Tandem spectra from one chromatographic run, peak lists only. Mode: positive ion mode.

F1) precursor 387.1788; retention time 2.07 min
* 77.0517/438
* 79.0683/382
* 103.0724/142
* 105.0886/999
* 106.0903/112

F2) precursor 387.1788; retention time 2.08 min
* 77.0514/397
* 79.0673/436
* 91.0685/67
* 103.0709/189
* 105.0879/999
* 106.0911/66

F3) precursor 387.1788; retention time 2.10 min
* 77.0517/296
* 79.0674/393
* 91.0698/47
* 103.0716/171
* 105.0882/999
* 106.0919/64

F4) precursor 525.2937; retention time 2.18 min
* 55.0113/999
* 57.0654/756
* 67.0488/525
* 71.0777/543
* 81.0616/163
* 83.0000/389
* 83.0376/168
* 91.0419/444
* 93.0587/213
* 102.0835/259
* 107.0465/227
* 117.0576/198
* 126.0603/354
* 129.0352/611
* 144.0608/358
* 152.9545/398
* 174.1149/316
* 175.0534/297
* 176.0842/215
* 227.1296/317
* 228.0963/177
* 246.0873/215
* 260.0628/205
* 284.2357/150
* 289.0785/199
* 312.1027/306
* 325.1611/695
* 482.1983/253

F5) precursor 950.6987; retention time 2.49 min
* 67.0492/191
* 89.0550/238
* 96.0444/162
* 109.0956/108
* 155.1365/167
* 177.1278/206
* 181.1162/112
* 183.0823/114
* 228.0340/115
* 465.1909/154
* 537.2082/150
* 542.3119/139
* 852.6834/110
* 860.6483/281
* 875.7673/175
* 878.6552/488
* 879.6685/434
* 896.6591/873
* 897.6653/663
* 898.6717/344
* 914.6732/999
* 915.6879/765
* 916.6677/357
* 932.6780/437
* 933.6906/682
* 934.6656/292
* 934.7008/381
* 950.6861/428

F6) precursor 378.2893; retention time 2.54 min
* 55.0533/423
* 65.0364/79
* 80.0476/67
* 92.0478/78
* 93.0552/191
* 107.0590/288
* 108.0671/86
* 119.0590/196
* 157.0852/47
* 166.0620/74
* 167.0722/999
* 168.0776/441
* 169.0817/96
* 183.0879/140
* 184.0976/732
* 185.1009/127
* 195.0894/158

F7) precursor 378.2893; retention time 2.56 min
* 51.0310/55
* 55.0631/468
* 56.0669/143
* 65.0500/91
* 81.0702/71
* 82.0780/64
* 92.0643/197
* 93.0731/278
* 107.0781/243
* 108.0842/83
* 109.0897/46
* 118.0719/43
* 119.0790/57
* 157.1142/41
* 167.1006/999
* 168.1095/456
* 183.1240/132
* 184.1297/720
* 185.1337/82
* 195.1274/110
* 211.1442/64

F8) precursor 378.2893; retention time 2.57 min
* 55.0627/449
* 65.0488/46
* 78.0551/59
* 80.0636/79
* 81.0729/69
* 92.0619/121
* 93.0725/349
* 94.0766/49
* 106.0674/41
* 107.0769/261
* 115.0720/69
* 117.0762/60
* 120.0797/51
* 129.0750/43
* 135.0923/54
* 148.1176/47
* 157.1133/51
* 166.0939/76
* 167.1006/999
* 168.1068/644
* 169.1095/76
* 183.1172/220
* 184.1279/543
* 185.1314/142
* 195.1213/164
* 232.1303/50

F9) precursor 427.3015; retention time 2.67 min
* 55.0522/253
* 57.0673/999
* 77.0411/345
* 80.0556/830
* 81.0323/217
* 96.0505/438
* 117.0511/181
* 119.0459/328
* 121.0995/204
* 130.0571/586
* 133.0986/273
* 135.0104/467
* 157.0712/235
* 158.1050/668
* 167.0680/827
* 183.0854/244
* 184.1105/178
* 194.0784/652
* 195.0893/175
* 201.1438/531
* 216.0717/306
* 225.1062/226
* 227.0597/209
* 233.1032/578
* 242.0836/405
* 271.1084/431
* 339.1857/231
* 381.1792/323

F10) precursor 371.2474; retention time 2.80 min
* 157.0878/123
* 182.0940/96
* 184.1112/130
* 325.1690/79
* 339.1849/999
* 340.1855/275

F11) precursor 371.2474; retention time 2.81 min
* 157.0863/148
* 158.0939/101
* 182.0954/49
* 184.1118/168
* 325.1655/69
* 339.1837/999
* 340.1876/304
* 341.1967/42

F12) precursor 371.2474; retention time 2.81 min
* 157.0880/138
* 158.0951/50
* 182.0942/93
* 184.1106/62
* 325.1676/82
* 339.1858/999
* 340.1884/315

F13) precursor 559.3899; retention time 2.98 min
* 158.0934/169
* 170.0944/75
* 174.1238/92
* 182.0907/81
* 184.1096/252
* 197.1255/64
* 198.1261/999
* 199.1304/277
* 214.1547/181
* 301.1635/78
* 315.1749/134
* 331.2124/85
* 341.1927/360
* 355.2131/179
* 356.2209/197
* 357.2296/144
* 371.2452/705
* 372.2448/273
* 484.2647/111
* 498.2822/134
* 499.2926/153
* 512.3015/69
* 513.3077/132
* 514.3183/511
* 515.3135/206
* 516.3230/107
* 528.3301/302
* 529.3391/185

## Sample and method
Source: Antarctic bacteria
Acquired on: Agilent QTOF
Study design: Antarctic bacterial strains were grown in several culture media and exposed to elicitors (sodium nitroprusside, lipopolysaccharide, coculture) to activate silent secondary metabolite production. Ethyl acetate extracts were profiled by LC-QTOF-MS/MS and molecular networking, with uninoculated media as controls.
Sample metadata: medium: ISP2
Dataset: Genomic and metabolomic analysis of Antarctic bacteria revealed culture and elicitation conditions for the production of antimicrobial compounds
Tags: Metabolome, Antarctic, Bacteria
Accession: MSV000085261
